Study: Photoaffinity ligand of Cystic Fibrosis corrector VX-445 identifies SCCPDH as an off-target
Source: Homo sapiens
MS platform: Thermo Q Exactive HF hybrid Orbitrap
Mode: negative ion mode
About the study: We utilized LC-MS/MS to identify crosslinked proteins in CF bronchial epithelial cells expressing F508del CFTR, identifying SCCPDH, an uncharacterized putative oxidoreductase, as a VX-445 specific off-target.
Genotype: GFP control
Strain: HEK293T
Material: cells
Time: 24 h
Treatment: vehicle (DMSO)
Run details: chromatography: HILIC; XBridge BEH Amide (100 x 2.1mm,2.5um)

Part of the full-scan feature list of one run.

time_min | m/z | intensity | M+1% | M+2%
2.47 | 308.998 | 6.2e4 | - | -
2.47 | 217.012 | 5.1e4 | - | -
2.47 | 519.026 | 5.1e4 | - | -
2.47 | 469.029 | 4.8e4 | - | -
2.47 | 387.026 | 4.2e4 | - | -
2.47 | 351.008 | 6.0e4 | - | -
2.48 | 241.010 | 7.9e4 | - | -
2.48 | 88.817 | 1.6e5 | - | -
2.48 | 89.232 | 1.4e5 | - | -
2.48 | 761.518 | 5.5e4 | - | -
2.49 | 231.967 | 1.8e5 | - | -
2.49 | 259.001 | 9.3e4 | - | -
2.49 | 273.017 | 6.6e4 | - | -
2.49 | 307.002 | 6.5e4 | - | -
2.49 | 71.014 | 2.5e5 | - | -
2.49 | 448.180 | 8.7e4 | - | -
2.50 | 760.515 | 1.2e5 | - | -
2.50 | 323.007 | 1.0e5 | - | -
2.50 | 288.986 | 8.3e4 | - | -
2.50 | 485.338 | 5.4e4 | - | -
2.50 | 232.975 | 2.2e5 | - | -
2.50 | 192.997 | 9.0e4 | - | -
2.50 | 341.004 | 8.3e4 | - | -
2.50 | 325.007 | 7.6e4 | - | -
2.50 | 405.016 | 6.2e4 | - | -
2.50 | 218.463 | 5.1e4 | - | -
2.51 | 234.975 | 1.3e5 | - | -
2.51 | 229.952 | 9.8e4 | - | -
2.51 | 152.996 | 4.8e4 | - | -
2.51 | 276.991 | 4.9e4 | - | -
2.52 | 221.012 | 1.7e5 | - | -
2.52 | 291.007 | 8.6e4 | - | -
2.52 | 226.994 | 7.3e4 | - | -
2.52 | 358.995 | 7.0e4 | - | -
2.52 | 401.005 | 5.7e4 | - | -
2.52 | 293.033 | 4.1e4 | - | -
2.53 | 187.036 | 1.5e5 | - | -
2.53 | 130.992 | 7.6e4 | - | -
2.53 | 515.014 | 6.9e4 | - | -
2.53 | 144.958 | 5.9e4 | - | -
2.53 | 339.008 | 4.9e4 | - | -
2.54 | 886.554 | 6.9e4 | - | -
2.54 | 160.029 | 5.8e4 | - | -
2.54 | 337.029 | 5.3e4 | - | -
2.54 | 288.986 | 4.8e4 | - | -
2.54 | 264.991 | 4.0e4 | - | -
2.54 | 788.546 | 1.4e5 | - | -
2.54 | 100.933 | 5.8e4 | - | -
2.54 | 325.007 | 4.9e4 | - | -
2.54 | 469.029 | 4.5e4 | - | -
2.54 | 547.022 | 3.7e4 | - | -
2.55 | 103.003 | 1.1e5 | - | -
2.55 | 188.949 | 8.2e4 | - | -
2.55 | 155.951 | 7.6e4 | - | -
2.55 | 174.059 | 5.0e4 | - | -
2.55 | 319.002 | 4.8e4 | - | -
2.55 | 180.989 | 4.5e4 | - | -
2.55 | 209.004 | 5.7e4 | - | -
2.55 | 300.991 | 4.3e4 | - | -
2.55 | 239.003 | 3.5e4 | - | -
2.56 | 252.087 | 8.4e4 | - | -
2.56 | 308.998 | 7.7e4 | - | -
2.56 | 373.010 | 7.4e4 | - | -
2.56 | 447.027 | 4.3e4 | - | -
2.57 | 885.551 | 1.1e5 | - | -
2.57 | 451.002 | 5.2e4 | - | -
2.57 | 194.988 | 4.9e4 | - | -
2.57 | 358.995 | 4.6e4 | - | -
2.57 | 283.001 | 4.3e4 | - | -
2.57 | 326.989 | 3.5e4 | - | -
2.57 | 94.995 | 5.6e4 | - | -
2.57 | 387.026 | 5.3e4 | - | -
2.57 | 182.987 | 3.9e4 | - | -
2.58 | 150.055 | 6.2e4 | - | -
2.58 | 96.969 | 5.0e4 | - | -
2.58 | 789.549 | 4.6e4 | - | -
2.58 | 577.032 | 4.2e4 | - | -
2.58 | 285.000 | 3.3e4 | - | -
2.58 | 774.531 | 3.3e4 | - | -
2.58 | 415.021 | 3.8e4 | - | -
2.58 | 418.995 | 3.5e4 | - | -
2.58 | 235.000 | 2.6e4 | - | -
2.58 | 99.926 | 6.8e4 | - | -
2.58 | 368.999 | 5.4e4 | - | -
2.58 | 449.006 | 4.5e4 | - | -
2.58 | 505.011 | 3.7e4 | - | -
2.58 | 267.010 | 3.2e4 | - | -
2.58 | 298.996 | 2.8e4 | - | -
2.59 | 168.066 | 2.4e5 | - | -
2.59 | 200.997 | 4.5e4 | - | -
2.59 | 175.060 | 3.9e4 | - | -
2.59 | 471.009 | 3.3e4 | - | -
2.59 | 386.990 | 3.1e4 | - | -
2.59 | 413.025 | 3.0e4 | - | -
2.59 | 247.000 | 2.9e4 | - | -
2.59 | 213.004 | 2.6e4 | - | -
2.59 | 887.567 | 7.7e4 | 82 | -
2.59 | 383.015 | 5.1e4 | - | -
2.59 | 134.030 | 5.0e4 | - | -
2.59 | 317.006 | 4.1e4 | - | -
2.59 | 479.033 | 2.9e4 | - | -
2.59 | 253.010 | 2.5e4 | - | -
2.60 | 187.048 | 1.4e5 | - | -
2.60 | 273.017 | 6.0e4 | - | -
2.60 | 244.968 | 4.5e4 | - | -
2.60 | 833.520 | 3.7e4 | - | -
2.60 | 143.034 | 2.8e4 | - | -
2.60 | 296.997 | 2.5e4 | - | -
2.60 | 303.007 | 3.1e4 | - | -
2.60 | 232.931 | 2.7e4 | - | -
2.61 | 513.018 | 4.2e4 | - | -
2.61 | 529.030 | 3.4e4 | - | -
2.61 | 146.982 | 2.9e4 | - | -
2.61 | 367.019 | 2.9e4 | - | -
2.61 | 191.013 | 2.7e4 | - | -
2.61 | 266.084 | 2.5e4 | - | -
2.61 | 264.991 | 2.5e4 | - | -
2.61 | 553.012 | 2.3e4 | - | -
2.61 | 117.018 | 4.2e4 | - | -
2.61 | 463.022 | 4.1e4 | - | -
2.61 | 445.031 | 3.7e4 | - | -
2.61 | 351.008 | 5.5e4 | - | -
2.61 | 238.994 | 3.4e4 | - | -
2.61 | 497.024 | 3.1e4 | - | -
2.61 | 244.971 | 2.6e4 | - | -
2.62 | 78.919 | 1.1e5 | - | -
2.62 | 196.072 | 3.5e4 | - | -
2.62 | 384.994 | 3.2e4 | - | -
2.62 | 380.999 | 2.7e4 | - | -
2.62 | 565.012 | 2.6e4 | - | -
2.62 | 307.002 | 4.9e4 | - | -
2.62 | 94.995 | 4.7e4 | - | -
2.62 | 271.001 | 3.1e4 | - | -
2.62 | 250.739 | 3.0e4 | - | -
2.62 | 382.997 | 3.0e4 | - | -
2.62 | 258.098 | 2.8e4 | - | -
2.62 | 182.987 | 2.4e4 | - | -
2.62 | 413.005 | 2.4e4 | - | -
2.62 | 284.996 | 2.4e4 | - | -
2.62 | 859.536 | 2.3e4 | - | -
2.63 | 355.020 | 6.2e4 | - | -
2.63 | 206.789 | 5.2e4 | - | -
2.63 | 255.026 | 3.9e4 | - | -
2.63 | 240.990 | 2.8e4 | - | -
2.63 | 523.002 | 2.4e4 | - | -
2.63 | 463.002 | 2.4e4 | - | -
2.63 | 465.017 | 4.0e4 | - | -
2.63 | 335.013 | 3.7e4 | - | -
2.63 | 567.028 | 2.4e4 | - | -
2.64 | 286.996 | 3.8e4 | - | -
2.64 | 419.032 | 3.5e4 | - | -
2.64 | 579.028 | 3.3e4 | - | -
2.64 | 248.999 | 3.0e4 | - | -
2.64 | 481.029 | 2.8e4 | - | -
2.64 | 220.984 | 2.6e4 | - | -
2.64 | 445.011 | 2.5e4 | - | -
2.64 | 196.984 | 2.4e4 | - | -
2.64 | 408.992 | 2.3e4 | - | -
2.64 | 224.762 | 7.9e4 | - | -
2.64 | 453.018 | 3.0e4 | - | -
2.64 | 264.990 | 2.8e4 | - | -
2.64 | 252.736 | 2.8e4 | - | -
2.64 | 403.001 | 2.7e4 | - | -
2.64 | 269.005 | 2.7e4 | - | -
2.64 | 145.007 | 2.5e4 | - | -
2.65 | 223.008 | 3.3e4 | - | -
2.65 | 281.005 | 2.7e4 | - | -
2.65 | 205.009 | 2.6e4 | - | -
2.65 | 186.998 | 4.7e4 | - | -
2.65 | 577.032 | 3.0e4 | - | -
2.65 | 217.012 | 2.9e4 | - | -
2.65 | 187.048 | 8.0e4 | - | -
2.65 | 189.040 | 4.1e4 | - | -
2.65 | 332.998 | 3.0e4 | - | -
2.66 | 483.008 | 4.7e4 | - | -
2.66 | 367.003 | 3.9e4 | - | -
2.66 | 212.997 | 3.3e4 | - | -
2.66 | 369.035 | 2.4e4 | - | -
2.66 | 197.002 | 2.3e4 | - | -
2.67 | 385.010 | 3.4e4 | - | -
2.67 | 288.991 | 2.5e4 | - | -
2.67 | 224.995 | 2.3e4 | - | -
2.67 | 501.019 | 2.3e4 | - | -
2.67 | 218.988 | 4.3e4 | - | -
2.67 | 287.012 | 2.9e4 | - | -
2.67 | 331.002 | 2.7e4 | - | -
2.67 | 268.985 | 2.6e4 | - | -
2.67 | 230.988 | 2.6e4 | - | -
2.68 | 80.917 | 1.2e5 | - | -
2.68 | 226.761 | 2.6e4 | - | -
2.68 | 449.023 | 2.4e4 | - | -
2.68 | 527.014 | 2.3e4 | - | -
2.68 | 861.552 | 1.1e5 | - | -
2.68 | 455.013 | 4.6e4 | - | -
2.68 | 164.996 | 3.3e4 | - | -
2.68 | 374.990 | 2.3e4 | - | -
2.68 | 111.008 | 8.8e4 | - | -
2.68 | 187.048 | 7.4e4 | - | -
2.68 | 262.995 | 2.5e4 | - | -
2.68 | 315.007 | 2.4e4 | - | -
